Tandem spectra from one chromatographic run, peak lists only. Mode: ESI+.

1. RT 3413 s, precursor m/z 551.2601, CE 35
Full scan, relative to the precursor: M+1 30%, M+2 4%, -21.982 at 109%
287.139, 77
288.219, 100
534.303, 12

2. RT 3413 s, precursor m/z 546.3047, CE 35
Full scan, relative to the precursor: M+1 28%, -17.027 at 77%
301.227, 8
303.249, 33
325.336, 24
371.131, 18
414.283, 30
416.867, 13
430.360, 9
459.086, 43
462.478, 18
469.423, 43
473.933, 19
499.116, 61
500.289, 33
511.477, 66
516.717, 15
528.251, 100
529.234, 74
532.093, 25
538.474, 62

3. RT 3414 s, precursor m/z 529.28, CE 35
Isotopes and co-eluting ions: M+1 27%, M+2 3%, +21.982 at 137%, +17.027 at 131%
186.976, 19
229.282, 6
241.135, 11
247.002, 100
255.292, 5
264.987, 47
340.378, 6
344.195, 7
367.270, 5
370.456, 8
377.091, 14
424.501, 10
445.463, 10
489.683, 7
492.400, 15
493.261, 28
500.871, 7
506.434, 14
510.682, 91
511.389, 90
520.996, 5

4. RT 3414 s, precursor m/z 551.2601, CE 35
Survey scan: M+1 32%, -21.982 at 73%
287.161, 100
288.144, 91
516.071, 3
533.299, 4
534.305, 14

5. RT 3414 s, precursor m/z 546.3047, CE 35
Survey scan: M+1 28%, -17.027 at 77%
181.927, 4
240.009, 16
244.885, 14
255.128, 6
265.018, 46
281.765, 11
306.369, 12
351.320, 32
367.360, 26
385.344, 14
400.049, 6
403.960, 33
439.062, 7
457.254, 16
461.089, 6
484.306, 26
487.264, 11
493.060, 16
502.603, 13
505.587, 50
520.387, 15
529.263, 100
530.528, 26

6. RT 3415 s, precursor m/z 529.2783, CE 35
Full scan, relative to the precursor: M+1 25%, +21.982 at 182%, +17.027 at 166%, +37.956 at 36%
168.191, 6
186.932, 18
247.144, 100
248.984, 4
265.185, 10
275.077, 5
283.059, 15
289.244, 12
355.282, 6
493.012, 19
509.354, 5
510.525, 55
511.365, 64
512.909, 3

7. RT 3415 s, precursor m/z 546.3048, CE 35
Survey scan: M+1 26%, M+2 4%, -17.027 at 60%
238.921, 19
257.884, 11
277.056, 15
283.009, 45
283.987, 18
303.232, 27
317.216, 16
329.328, 32
367.380, 9
376.413, 24
385.365, 14
391.953, 10
403.232, 21
405.150, 8
411.465, 6
421.516, 18
426.035, 34
439.093, 18
457.520, 10
459.205, 13
468.253, 39
475.222, 11
486.409, 17
493.326, 65
501.514, 29
503.345, 60
504.396, 50
505.057, 8
511.473, 43
515.306, 23
516.772, 69
529.149, 100
530.242, 95
536.563, 20

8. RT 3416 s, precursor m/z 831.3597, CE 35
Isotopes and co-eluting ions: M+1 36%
567.369, 100
795.282, 4
820.672, 4

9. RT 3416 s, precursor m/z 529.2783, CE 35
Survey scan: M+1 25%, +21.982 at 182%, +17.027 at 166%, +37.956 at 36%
200.770, 3
265.010, 11
351.749, 6
414.045, 5
445.768, 5
465.727, 10
484.356, 7
493.697, 13
500.219, 100
512.090, 39
512.769, 3
521.418, 16

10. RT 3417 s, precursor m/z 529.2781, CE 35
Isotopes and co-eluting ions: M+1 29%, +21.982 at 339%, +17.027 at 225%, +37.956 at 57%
204.843, 17
247.106, 52
264.899, 51
267.239, 5
323.111, 7
360.374, 3
367.396, 5
403.289, 4
409.441, 5
415.249, 10
439.059, 7
441.081, 3
467.479, 4
483.920, 17
485.460, 6
486.208, 23
493.570, 4
502.026, 16
511.161, 100
512.221, 5

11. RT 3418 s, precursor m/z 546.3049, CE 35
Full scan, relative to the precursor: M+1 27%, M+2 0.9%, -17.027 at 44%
212.943, 6
223.215, 6
277.130, 5
282.904, 17
284.127, 11
323.346, 15
325.300, 8
327.376, 12
355.347, 16
367.182, 41
375.292, 5
384.851, 11
395.040, 18
405.353, 8
408.881, 4
435.114, 13
436.331, 16
441.813, 9
443.415, 7
457.849, 19
474.699, 15
485.382, 28
487.366, 10
492.275, 6
493.517, 6
494.137, 8
499.540, 24
503.422, 17
504.224, 50
515.244, 16
529.058, 100
529.959, 51
530.616, 24

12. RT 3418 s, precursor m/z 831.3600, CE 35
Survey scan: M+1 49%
567.248, 100
669.246, 7
813.224, 6

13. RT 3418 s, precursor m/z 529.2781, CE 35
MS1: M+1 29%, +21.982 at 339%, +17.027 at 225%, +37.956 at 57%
201.955, 5
227.135, 5
229.261, 15
230.005, 8
248.244, 5
264.299, 6
265.083, 7
265.854, 17
322.083, 6
436.981, 4
440.283, 9
454.402, 17
456.248, 4
460.493, 4
468.150, 8
481.352, 12
482.202, 4
483.275, 14
486.237, 14
493.344, 10
494.206, 27
499.268, 4
500.359, 100
502.116, 14
511.745, 59
512.447, 46
513.320, 15

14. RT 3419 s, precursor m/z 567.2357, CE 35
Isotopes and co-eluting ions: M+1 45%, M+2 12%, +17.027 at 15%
161.016, 6
175.101, 9
185.153, 5
258.983, 7
284.940, 10
303.167, 100
318.724, 4
321.266, 4
444.883, 27
465.657, 5
474.274, 4
486.763, 7
505.397, 13
549.240, 30
550.241, 4
558.764, 24

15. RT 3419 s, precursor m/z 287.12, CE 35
101.009, 5
119.106, 6
145.133, 5
156.912, 4
164.823, 3
174.892, 7
175.872, 8
179.103, 13
191.044, 6
193.190, 12
223.201, 4
250.725, 6
255.270, 9
269.116, 100
272.266, 4

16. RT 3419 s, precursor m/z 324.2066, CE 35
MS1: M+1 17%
212.073, 3
268.218, 100

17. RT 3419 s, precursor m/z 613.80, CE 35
204.097, 5
361.117, 4
420.389, 100
438.424, 39
450.445, 75
451.477, 5
468.384, 70
506.537, 3
595.570, 13
596.322, 12

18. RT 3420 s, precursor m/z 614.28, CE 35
250.316, 3
318.379, 5
348.162, 7
350.169, 6
420.177, 65
438.410, 43
450.401, 99
468.440, 100
492.356, 3
494.377, 4
560.531, 5
596.793, 7

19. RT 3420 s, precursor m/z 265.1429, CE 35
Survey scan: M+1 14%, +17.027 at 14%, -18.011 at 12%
201.189, 4
205.124, 9
209.095, 10
219.119, 21
229.123, 19
247.025, 100

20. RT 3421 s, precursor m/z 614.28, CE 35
420.394, 61
438.406, 54
450.396, 75
452.196, 3
468.314, 100
494.318, 4
595.442, 3
596.306, 3

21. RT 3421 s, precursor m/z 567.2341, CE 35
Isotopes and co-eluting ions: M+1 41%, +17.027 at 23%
241.108, 9
259.298, 6
267.120, 12
280.820, 6
285.098, 34
289.166, 6
303.184, 100
304.147, 4
319.304, 21
321.285, 5
322.198, 6
331.399, 6
392.374, 8
394.875, 4
396.737, 6
413.000, 21
421.210, 7
424.292, 3
437.506, 6
446.951, 4
469.381, 4
495.251, 12
505.203, 15
507.440, 14
523.719, 3
530.395, 3
531.459, 8
546.884, 9
549.284, 47

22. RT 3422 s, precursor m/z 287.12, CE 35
95.132, 6
170.948, 12
188.988, 6
190.922, 7
197.085, 4
202.112, 12
206.170, 3
209.205, 5
213.240, 4
217.112, 4
222.941, 15
223.949, 5
227.231, 6
230.995, 8
233.270, 9
239.150, 5
239.766, 8
243.210, 22
254.873, 11
259.147, 13
269.152, 100
271.062, 3
272.263, 17

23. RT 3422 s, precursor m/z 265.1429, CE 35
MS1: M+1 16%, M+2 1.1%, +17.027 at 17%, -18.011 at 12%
181.120, 5
187.110, 4
201.152, 7
205.109, 12
209.155, 16
219.126, 23
229.109, 28
247.050, 100

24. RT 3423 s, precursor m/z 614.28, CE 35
275.117, 5
420.332, 60
438.403, 51
450.398, 100
468.303, 73
550.425, 3
596.270, 4

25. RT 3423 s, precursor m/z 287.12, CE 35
143.038, 6
186.994, 5
221.156, 7
225.206, 12
230.957, 5
233.871, 9
241.122, 4
242.762, 6
269.205, 100
272.107, 3

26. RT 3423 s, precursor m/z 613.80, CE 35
420.308, 100
438.417, 39
450.379, 97
468.257, 65
479.234, 4
494.189, 4
595.162, 15
596.215, 6
605.187, 6

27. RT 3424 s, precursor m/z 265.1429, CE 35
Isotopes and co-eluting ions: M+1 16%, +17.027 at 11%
151.048, 4
191.030, 4
201.046, 5
205.055, 13
209.022, 17
218.978, 20
229.128, 16
247.135, 100

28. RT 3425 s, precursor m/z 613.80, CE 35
181.126, 8
270.857, 4
305.209, 6
357.158, 5
376.310, 13
397.462, 10
420.308, 76
436.452, 6
438.343, 40
450.274, 77
451.093, 9
462.328, 9
466.550, 16
468.366, 100
482.938, 5
494.186, 5
595.277, 13

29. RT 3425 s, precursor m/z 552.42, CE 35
236.188, 10
287.211, 69
288.206, 100
345.356, 12
388.469, 4
389.293, 5
397.152, 19
407.358, 7
457.685, 6
474.464, 4
478.416, 12
489.315, 4
506.284, 6
507.945, 12
516.454, 22
534.202, 27
534.974, 22
543.990, 27

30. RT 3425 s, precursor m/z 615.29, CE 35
275.034, 4
420.345, 57
421.431, 38
438.348, 40
439.365, 18
450.320, 100
451.427, 53
468.309, 66
469.350, 46
583.902, 3
587.298, 4
597.085, 13

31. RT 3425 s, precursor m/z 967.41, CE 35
431.823, 12
555.365, 14
617.200, 31
841.332, 45
858.312, 20
876.887, 15
884.548, 72
892.616, 27
931.192, 100
956.018, 86

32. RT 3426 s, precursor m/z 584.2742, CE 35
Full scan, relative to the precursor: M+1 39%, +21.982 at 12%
420.374, 100
438.290, 80
464.336, 3
470.504, 4

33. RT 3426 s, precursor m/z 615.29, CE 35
282.129, 4
337.224, 6
420.336, 54
421.366, 35
435.227, 4
438.372, 38
439.376, 34
450.395, 95
451.474, 100
468.299, 66
469.308, 56
524.437, 4
566.224, 4
567.470, 5
568.847, 4
596.534, 8
597.277, 19

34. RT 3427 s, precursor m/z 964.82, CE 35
478.335, 31
511.859, 20
632.291, 100
718.487, 56
727.571, 25
742.059, 94
782.606, 18
802.258, 62
818.373, 26
861.455, 13
874.157, 25
909.502, 19
946.181, 60

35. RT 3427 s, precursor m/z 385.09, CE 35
223.060, 7
259.117, 9
277.043, 27
294.884, 62
297.062, 7
307.086, 6
313.275, 3
325.064, 48
348.959, 38
366.413, 44
367.115, 100

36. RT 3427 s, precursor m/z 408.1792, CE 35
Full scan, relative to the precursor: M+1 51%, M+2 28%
144.964, 5
178.974, 6
209.259, 5
238.161, 17
239.145, 4
252.201, 4
256.030, 58
256.853, 7
330.276, 11
334.374, 8
346.411, 4
349.209, 8
352.287, 9
362.069, 22
363.036, 3
372.405, 8
380.003, 7
390.180, 100
391.128, 13

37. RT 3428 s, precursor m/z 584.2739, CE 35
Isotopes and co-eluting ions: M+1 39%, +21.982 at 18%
275.320, 4
420.336, 100
438.386, 75
566.186, 4

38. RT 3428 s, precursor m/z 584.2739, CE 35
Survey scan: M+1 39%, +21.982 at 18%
276.286, 5
420.349, 45
421.326, 100
438.291, 40
439.370, 63
567.207, 4

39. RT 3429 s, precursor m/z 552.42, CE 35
250.946, 6
259.868, 12
287.197, 22
288.349, 100
303.129, 16
334.704, 52
344.286, 7
369.017, 28
381.395, 15
389.720, 23
395.180, 14
397.194, 32
403.463, 23
424.494, 12
427.970, 10
443.017, 17
448.412, 48
463.303, 26
464.142, 45
470.665, 54
488.524, 48
492.414, 14
495.269, 34
508.162, 14
516.203, 9
520.327, 25
521.107, 57
534.310, 63
535.380, 82
541.864, 11
542.598, 24
543.561, 23

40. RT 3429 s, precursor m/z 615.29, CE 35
234.103, 4
305.249, 3
318.172, 3
420.325, 49
421.271, 9
438.242, 22
439.433, 17
450.383, 100
451.437, 32
464.331, 11
465.200, 5
468.271, 77
469.281, 40
512.701, 4

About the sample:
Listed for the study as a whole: food metagenome, blank sample
Acquired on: LTQ-FT (Thermo Fisher Scientific)
Sample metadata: food: Honey; organism: food metagenome
Project: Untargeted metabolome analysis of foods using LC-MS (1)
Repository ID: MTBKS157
